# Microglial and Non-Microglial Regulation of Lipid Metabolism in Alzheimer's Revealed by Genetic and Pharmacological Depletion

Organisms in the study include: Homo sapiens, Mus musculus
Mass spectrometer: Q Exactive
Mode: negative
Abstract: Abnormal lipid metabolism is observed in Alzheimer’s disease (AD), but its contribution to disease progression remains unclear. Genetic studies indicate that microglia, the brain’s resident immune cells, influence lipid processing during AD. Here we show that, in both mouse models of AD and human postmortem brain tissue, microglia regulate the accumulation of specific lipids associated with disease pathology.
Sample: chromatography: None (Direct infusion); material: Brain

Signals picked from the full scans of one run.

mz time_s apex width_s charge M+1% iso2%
758.930 208 9.3e4 12 - - -
834.575 208 8.3e4 25 - - -
710.948 208 8.3e4 7 - - -
821.465 208 7.9e4 10 - - -
776.477 208 9.5e4 24 - - -
809.932 208 9.2e4 16 - - -
921.845 208 8.4e4 19 - - -
806.498 208 8.1e4 9 - - -
793.555 209 1.6e5 16 - - -
693.441 209 8.7e4 6 - - -
752.555 210 8.9e4 9 - - -
823.539 210 7.6e4 4 - - -
776.546 210 1.6e5 9 - - -
776.495 211 9.8e4 5 - - -
781.473 211 9.5e4 29 - - -
792.565 211 9.4e4 12 - - -
746.408 211 7.7e4 5 - - -
810.596 212 9.6e4 4 - - -
781.512 213 1.3e5 20 - - -
910.934 213 8.6e4 17 - - -
903.601 213 8.3e4 25 - - -
510.377 213 8.3e4 5 - - -
741.500 213 8.0e4 8 - - -
832.498 214 1.3e5 4 - - -
946.577 214 1.0e5 10 - - -
843.626 214 8.4e4 31 - - -
819.570 214 8.5e4 9 - - -
936.915 214 7.5e4 12 - - -
809.587 215 8.4e4 41 - - -
591.400 215 8.1e4 4 - - -
760.483 215 1.1e5 6 - - -
859.621 215 8.7e4 9 - - -
845.542 215 8.2e4 3 - - -
747.432 215 7.8e4 4 - - -
730.562 215 7.6e4 5 - - -
798.555 216 4.2e5 21 - - -
866.515 216 7.5e4 5 - - -
824.526 216 8.1e4 5 - - -
684.584 217 9.0e4 9 - - -
778.533 217 8.7e4 7 - - -
849.593 219 9.2e4 10 - - -
558.952 219 8.7e4 5 - - -
821.932 219 8.1e4 10 - - -
776.495 219 1.0e5 5 - - -
856.495 221 7.9e4 3 - - -
765.536 224 9.8e4 32 - - -
684.583 224 9.3e4 9 - - -
944.506 224 8.8e4 11 - - -
918.925 224 7.6e4 5 - - -
793.553 225 1.5e5 8 - - -
805.471 225 1.0e5 9 - - -
747.432 225 8.5e4 8 - - -
925.921 225 1.2e5 12 - - -
802.494 225 7.8e4 6 - - -
880.609 226 9.5e4 24 - - -
936.915 226 9.3e4 13 - - -
732.551 226 8.6e4 11 - - -
681.500 226 8.0e4 7 - - -
941.916 226 9.9e4 6 - - -
850.567 226 8.6e4 31 - - -
778.533 226 8.3e4 7 - - -
834.574 227 1.0e5 6 - - -
834.945 227 1.0e5 17 - - -
988.839 227 9.3e4 2 - - -
830.482 227 9.2e4 14 - - -
730.562 227 7.9e4 6 - - -
659.517 228 9.1e4 8 - - -
743.438 228 8.7e4 4 - - -
787.526 228 3.3e5 10 - - -
852.934 228 9.0e4 19 - - -
758.931 229 1.0e5 9 - - -
693.442 230 9.6e4 4 - - -
715.564 230 8.8e4 8 - - -
758.566 230 7.8e4 10 - - -
534.952 230 9.8e4 6 - - -
838.631 231 1.2e5 3 - - -
975.917 231 1.2e5 9 - - -
781.473 231 1.1e5 12 - - -
823.540 231 8.8e4 8 - - -
936.935 231 8.7e4 3 - - -
568.264 231 8.2e4 17 - - -
754.512 231 9.4e4 7 - - -
895.577 232 8.0e4 3 - - -
832.498 232 8.0e4 3 - - -
569.439 232 7.5e4 6 - - -
806.499 232 8.8e4 6 - - -
851.493 232 8.2e4 7 - - -
643.444 233 9.5e4 14 - - -
691.941 233 7.5e4 9 - - -
952.928 233 1.1e5 41 - - -
659.517 233 7.7e4 5 - - -
604.947 234 1.1e5 77 - - -
833.516 234 1.1e5 30 - - -
866.499 234 9.2e4 5 - - -
510.377 234 8.4e4 5 - - -
552.955 234 8.2e4 6 - - -
655.504 234 7.7e4 25 - - -
878.517 236 7.7e4 7 - - -
912.456 237 9.6e4 13 - - -
861.544 237 7.9e4 8 - - -
